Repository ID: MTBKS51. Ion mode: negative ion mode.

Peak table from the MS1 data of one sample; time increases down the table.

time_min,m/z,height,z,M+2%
5.46,663.138,4.1e0,-,-
5.47,717.099,3.0e1,1,-
5.47,535.322,1.4e1,-,-
5.47,731.067,1.3e1,-,-
5.48,134.891,4.1e0,-,-
5.50,102.950,2.0e1,-,-
5.51,787.249,1.2e1,-,-
5.51,235.927,6.1e0,-,-
5.51,716.045,5.4e0,-,-
5.51,187.097,2.0e1,-,-
5.52,183.016,1.1e1,-,-
5.52,187.849,1.1e1,-,-
5.53,134.986,1.5e1,-,-
5.53,218.865,7.2e0,-,-
5.53,689.091,7.1e0,-,-
5.53,910.339,3.0e0,-,-
5.54,535.311,2.2e1,-,-
5.54,385.140,2.0e1,-,-
5.54,707.136,1.0e1,-,-
5.55,117.929,1.4e1,-,-
5.55,145.935,1.0e1,-,-
5.55,692.103,1.0e1,-,-
5.56,758.227,2.7e1,-,-
5.56,114.939,1.1e1,-,-
5.56,689.091,7.1e0,-,-
5.56,809.363,5.1e0,-,-
5.56,758.242,2.1e1,-,-
5.56,679.156,1.6e1,-,-
5.56,761.250,8.1e0,-,-
5.57,146.933,1.2e1,-,-
5.57,173.872,1.1e1,-,-
5.58,103.922,1.3e1,-,-
5.59,257.131,1.5e1,-,-
5.60,117.925,1.5e1,-,-
5.61,146.939,1.1e1,-,-
5.61,118.995,7.1e0,-,-
5.61,737.102,6.4e0,-,-
5.61,179.106,5.1e0,-,-
5.61,123.905,5.1e0,-,-
5.62,523.340,2.2e1,-,-
5.62,145.935,1.0e1,-,-
5.65,146.933,1.2e1,-,-
5.65,838.318,9.1e0,-,-
5.66,385.149,1.6e1,-,-
5.66,249.037,6.1e0,-,-
5.66,358.025,6.1e0,-,-
5.67,103.919,1.6e1,-,-
5.67,484.071,1.3e1,-,-
5.67,174.876,1.1e1,-,-
5.67,758.201,6.1e0,-,-
5.68,745.259,1.8e1,-,-
5.68,775.294,1.0e1,-,-
5.68,127.872,6.1e0,-,-
5.70,112.988,1.9e1,-,-
5.70,620.331,5.1e0,-,-
5.71,835.344,3.3e1,-,-
5.71,100.935,1.6e1,-,-
5.71,162.985,1.1e1,-,-
5.72,510.097,1.5e1,-,-
5.72,823.322,9.5e0,-,-
5.72,509.093,1.7e1,-,-
5.73,808.023,2.5e1,-,-
5.73,554.108,2.4e1,-,-
5.73,732.076,2.3e1,-,-
5.73,133.012,8.1e0,-,-
5.74,590.170,3.2e1,-,-
5.74,575.141,3.1e1,-,-
5.74,707.115,2.5e1,-,-
5.74,385.137,2.0e1,-,-
5.74,229.013,7.1e0,-,-
5.75,613.148,3.9e1,-,-
5.75,717.095,3.4e1,-,-
5.75,695.095,3.4e1,-,-
5.75,853.011,2.6e1,1,-
5.75,1238.279,2.5e1,-,-
5.75,762.007,2.1e1,-,-
5.75,183.017,1.3e1,-,-
5.75,607.127,1.2e1,-,-
5.75,164.047,9.1e0,-,-
5.75,683.075,9.1e0,-,-
5.75,573.141,5.8e0,-,-
5.76,709.119,1.6e1,-,-
5.76,629.125,1.5e1,-,-
5.76,134.985,1.0e1,-,-
5.77,728.064,2.2e1,-,-
5.77,696.083,1.1e1,-,-
5.78,807.300,3.4e1,-,-
5.78,555.110,1.6e1,-,-
5.78,605.161,1.5e1,-,-
5.78,174.883,9.7e0,-,-
5.79,162.982,7.1e0,-,-
5.80,427.160,1.5e1,-,-
5.80,712.140,5.1e0,-,-
5.81,117.933,1.4e1,-,-
5.81,821.312,8.1e0,-,-
5.81,960.238,7.1e0,-,-
5.82,621.170,1.3e1,-,-
5.82,719.092,7.1e0,-,-
5.84,190.881,3.0e0,-,-
5.85,523.344,2.1e1,-,-
5.85,103.922,1.0e1,-,-
5.86,464.107,3.9e1,-,-
5.86,217.864,8.1e0,-,-
5.86,127.871,7.1e0,-,-
5.88,112.987,9.0e0,-,-
5.89,100.930,1.7e1,-,-
5.89,101.940,9.1e0,-,-
5.89,114.942,6.1e0,-,-
5.89,190.881,3.0e0,-,-
5.90,146.939,2.1e1,-,-
5.90,546.095,1.5e1,-,-
5.90,174.877,1.2e1,-,-
5.90,893.317,7.1e0,-,-
5.91,753.256,7.1e0,-,-
5.91,172.870,6.1e0,-,-
5.92,491.123,3.7e1,-,-
5.92,787.241,1.9e1,-,-
5.92,183.014,1.4e1,-,-
5.92,765.398,5.1e0,-,-
5.94,521.331,3.7e1,-,-
5.94,134.993,1.1e1,-,-
5.94,125.876,7.1e0,-,-
5.94,574.253,6.1e0,-,-
5.94,554.027,1.7e1,-,-
5.94,621.337,8.1e0,-,-
5.94,809.329,5.1e0,-,-
5.95,103.920,2.2e1,-,-
5.95,555.047,1.2e1,-,-
5.96,523.348,1.4e1,-,-
5.96,173.874,9.3e0,-,-
5.97,137.009,4.0e1,-,-
5.97,206.970,1.7e1,-,-
5.98,592.031,2.0e1,-,-
5.98,134.989,9.1e0,-,-
5.98,368.104,7.1e0,-,-
5.99,115.921,3.4e1,-,-
5.99,475.270,1.4e1,-,-
5.99,563.026,1.3e1,-,-
5.99,429.116,1.2e1,-,-
5.99,1003.337,1.1e1,-,-
5.99,689.942,9.6e0,-,-
5.99,629.986,7.6e0,-,-
6.00,953.218,3.5e1,-,-
6.00,975.200,2.2e1,-,-
6.00,226.878,1.5e1,-,-
6.00,579.020,1.4e1,-,-
6.00,562.056,9.1e0,-,-
6.00,290.989,8.0e0,-,-
6.00,578.040,3.1e1,-,-
6.00,117.929,1.9e1,-,-
6.01,428.113,2.4e1,-,-
6.01,975.220,2.0e1,-,-
6.01,146.939,1.3e1,-,-
6.02,534.046,2.6e1,-,-
6.03,546.069,3.2e1,-,-
6.03,534.031,2.6e1,-,-
6.03,806.334,1.5e1,-,-
6.03,152.895,1.4e1,-,-
6.03,678.143,7.1e0,-,-
6.04,691.934,1.9e1,-,-
6.04,173.870,1.1e1,-,-
6.04,867.337,7.1e0,-,-
6.05,430.117,3.1e1,-,-
6.05,736.083,1.8e1,-,-
6.05,691.086,3.6e1,-,-
6.05,223.063,3.0e1,-,-
6.05,183.014,1.2e1,-,-
6.05,879.163,8.1e0,-,-
6.06,690.091,3.9e1,-,-
6.06,102.952,2.6e1,-,-
6.06,619.330,1.6e1,-,-
6.06,145.925,7.1e0,-,-
6.07,578.058,6.1e0,-,-
6.08,137.011,3.3e1,-,-
6.09,137.007,3.1e1,-,-
6.09,677.134,1.8e1,-,-
6.09,352.855,4.1e0,-,-
6.10,821.322,1.7e1,-,-
6.10,693.087,9.1e0,-,-
6.10,134.995,8.9e0,-,-
6.10,101.022,6.1e0,-,-
6.11,206.977,1.3e1,-,-
6.11,803.334,8.1e0,-,-
6.11,117.927,1.4e1,-,-
6.12,559.282,5.1e0,-,-
6.14,519.315,2.4e1,-,-
6.14,133.013,4.1e0,-,-
6.15,187.849,9.1e0,-,-
6.16,181.123,7.1e0,-,-
6.16,708.111,6.1e0,-,-
6.16,123.895,4.4e0,-,-
6.17,619.316,1.9e1,-,-
6.17,125.876,6.1e0,-,-
6.17,123.901,4.1e0,-,-
6.17,739.285,4.1e0,-,-
6.18,561.331,2.1e1,-,-
6.18,144.925,9.8e0,-,-
6.18,112.986,8.1e0,-,-
6.19,521.326,2.1e1,-,-
6.19,613.155,9.2e0,-,-
6.19,190.931,8.2e0,-,-
6.19,134.893,8.1e0,-,-
6.20,100.932,1.7e1,-,-
6.20,677.137,1.5e1,-,-
6.20,573.161,1.2e1,-,-
6.20,693.076,1.1e1,-,-
6.21,519.326,2.7e1,-,-
6.21,117.930,1.3e1,-,-
6.22,822.327,2.6e1,-,-
6.23,223.062,2.4e1,-,-
6.24,520.321,1.4e1,-,-
6.25,692.120,9.6e0,-,-
6.26,125.873,1.3e1,-,-
6.26,118.994,7.1e0,-,-
6.26,161.045,3.0e0,-,-
6.27,145.926,1.5e1,-,-
6.27,736.100,2.0e1,-,-
6.28,174.876,1.6e1,-,-
6.29,173.870,1.5e1,-,-
6.30,218.870,9.1e0,-,-
6.30,494.092,6.1e0,-,-
6.30,555.302,4.1e0,-,-
6.31,692.081,9.1e0,-,-
6.31,691.269,4.1e0,-,-
6.32,695.076,1.0e1,-,-
6.32,717.088,5.1e0,-,-
6.32,533.285,3.0e0,-,-
6.33,688.122,4.1e0,-,-
6.33,229.020,4.1e0,-,-
6.33,146.940,1.6e1,-,-
6.33,134.895,1.2e1,-,-
6.33,114.933,5.6e0,-,-
6.34,643.119,1.5e1,-,-
6.34,573.264,5.1e0,-,-
6.35,611.143,1.6e1,-,-
6.35,134.985,1.1e1,-,-
6.35,615.284,4.1e0,-,-
6.35,113.030,3.0e0,-,-
6.36,179.106,3.0e1,-,-
6.36,612.126,2.0e1,-,-
6.36,757.043,1.5e1,-,-
6.37,690.091,2.1e1,-,-
6.37,712.043,1.7e1,-,-
6.37,100.935,1.7e1,-,-
6.37,439.031,1.6e1,-,-
6.37,223.098,1.4e1,-,-
6.38,551.145,8.3e0,-,-
6.38,101.939,8.1e0,-,-
6.39,509.927,6.3e0,-,-
6.39,821.315,6.1e0,-,-
6.40,146.935,1.5e1,-,-
6.40,125.878,1.2e1,-,-
6.40,453.198,1.0e1,-,-
6.40,613.116,7.3e0,-,-
6.41,651.321,3.0e0,-,-
6.42,145.933,1.1e1,-,-
6.42,203.051,3.0e0,-,-
6.43,122.902,3.0e0,-,-
6.44,115.921,3.4e1,-,-
6.44,102.949,3.0e1,-,-
6.44,851.305,8.4e0,-,-
6.44,156.879,4.1e0,-,-
6.46,144.919,1.6e1,-,-
6.47,218.869,1.1e1,-,-
6.47,118.934,7.1e0,-,-
6.49,101.934,8.3e0,-,-
6.49,135.902,6.2e0,-,-
6.49,225.895,4.1e0,-,-
6.49,117.931,2.6e1,-,-
6.49,125.876,1.1e1,-,-
6.49,123.903,7.8e0,-,-
6.50,206.975,1.8e1,-,-
6.50,262.855,1.5e1,-,-
6.50,492.107,1.0e1,-,-
6.51,173.872,1.3e1,-,-
6.52,103.920,1.4e1,-,-
6.53,134.985,1.3e1,-,-
6.55,217.861,1.0e1,-,-
6.55,102.948,2.6e1,-,-
6.55,603.334,2.2e1,1,-
6.55,127.873,9.5e0,-,-
6.55,118.995,9.1e0,-,-
6.56,146.941,1.6e1,-,-
6.56,162.982,1.3e1,-,-
6.56,114.935,1.3e1,-,-
6.56,112.987,8.1e0,-,-
6.57,137.007,4.2e1,-,-
6.57,225.113,7.1e0,-,-
6.59,605.364,1.9e1,-,-
6.59,352.851,6.1e0,-,-
6.59,160.896,4.8e0,-,-
6.60,145.933,1.6e1,-,-
6.60,183.011,1.2e1,-,-
6.60,677.133,1.0e1,-,-
6.60,134.986,1.0e1,-,-
6.63,173.869,1.5e1,-,-
6.63,127.869,8.1e0,-,-
6.64,117.924,1.5e1,-,-
6.65,604.338,9.1e0,-,-
6.66,125.873,1.1e1,-,-
6.67,145.929,1.4e1,-,-
6.70,561.334,8.1e0,-,-
6.70,179.111,8.1e0,-,-
6.70,112.986,6.1e0,-,-
6.70,122.895,4.1e0,-,-
6.71,117.928,1.6e1,-,-
6.71,199.850,6.1e0,-,-
6.73,534.065,2.4e1,-,-
6.73,190.927,1.3e1,-,-
6.73,173.867,1.2e1,-,-
6.77,677.124,1.4e1,-,-
6.77,749.413,5.1e0,-,-
6.77,444.135,3.9e1,-,-
6.77,125.868,1.2e1,-,-
6.77,172.868,1.0e1,-,-
6.78,145.925,9.1e0,-,-
6.78,559.317,4.8e0,-,-
6.80,150.922,4.1e0,-,-
6.81,137.010,3.6e1,-,-
6.81,112.982,6.1e0,-,-
6.82,545.326,9.1e0,-,-
6.82,123.911,7.1e0,-,-
6.82,141.865,4.1e0,-,-
6.84,130.885,4.1e0,-,-
6.86,206.978,1.8e1,-,-
6.88,174.880,1.2e1,-,-
6.88,517.279,7.7e0,-,-
6.89,445.144,8.1e0,-,-
6.89,563.336,7.1e0,-,-
6.90,115.921,2.9e1,-,-
6.94,125.925,9.6e0,-,-
6.96,162.992,1.2e1,-,-
6.96,187.968,6.1e0,-,-
6.96,135.907,6.1e0,-,-
6.96,352.856,5.1e0,-,-
6.97,114.932,1.1e1,-,-
6.98,123.904,1.0e1,-,-
6.98,272.781,6.1e0,-,-
6.99,117.931,2.4e1,-,-
6.99,187.852,1.1e1,-,-
6.99,183.011,1.1e1,-,-
6.99,171.886,5.1e0,-,-
6.99,137.009,3.9e1,-,-
6.99,219.857,5.1e0,-,-
6.99,112.977,4.7e0,-,-
7.00,103.922,1.6e1,-,-
7.00,218.871,1.2e1,-,-
7.00,122.898,6.1e0,-,-
7.00,118.988,6.0e0,-,-
7.01,173.874,1.9e1,-,-
7.01,262.855,1.2e1,-,-
7.01,162.980,1.0e1,-,-
7.01,134.986,9.1e0,-,-
7.01,101.945,8.1e0,-,-
7.01,352.865,7.1e0,-,-
7.02,100.931,2.3e1,-,-
7.02,183.016,1.3e1,-,-
7.03,180.897,7.1e0,-,-
7.03,159.896,4.1e0,-,-
7.05,145.932,2.0e1,-,-
7.06,123.899,6.1e0,-,-
7.09,125.874,2.4e1,-,-
7.09,190.922,1.0e1,-,-
7.09,115.920,3.6e1,-,-
7.11,134.990,1.2e1,-,-
7.11,101.938,6.1e0,-,-
7.12,218.870,1.4e1,-,-
7.13,114.936,1.6e1,-,-
7.13,215.869,7.4e0,-,-
7.13,104.927,7.1e0,-,-
7.14,173.870,2.0e1,-,-
7.14,117.930,1.6e1,-,-
7.14,603.333,7.4e0,-,-
7.14,184.858,4.3e0,-,-
7.15,112.985,8.1e0,-,-
7.15,144.925,9.7e0,-,-
7.16,122.895,5.0e0,-,-
7.17,125.876,1.5e1,-,-
7.19,103.919,2.0e1,-,-
7.21,123.904,7.1e0,-,-
7.22,125.871,1.9e1,-,-
7.22,146.935,1.9e1,-,-
7.24,262.855,1.1e1,-,-
7.25,102.949,3.0e1,-,-
7.26,469.786,8.1e0,-,-
7.26,145.921,7.2e0,-,-
7.29,174.875,1.6e1,-,-
7.30,206.973,2.6e1,-,-
7.31,127.872,1.2e1,-,-
7.32,242.173,3.2e1,-,-
7.32,187.856,9.1e0,-,-
7.33,100.934,2.5e1,-,-
7.33,103.922,1.8e1,-,-
7.33,469.772,1.0e1,-,-
7.33,101.940,6.7e0,-,-
7.34,115.922,3.6e1,-,-
7.35,115.919,4.2e1,-,-
7.36,137.009,3.9e1,-,-
7.36,135.904,9.1e0,-,-
7.36,161.046,4.1e0,-,-
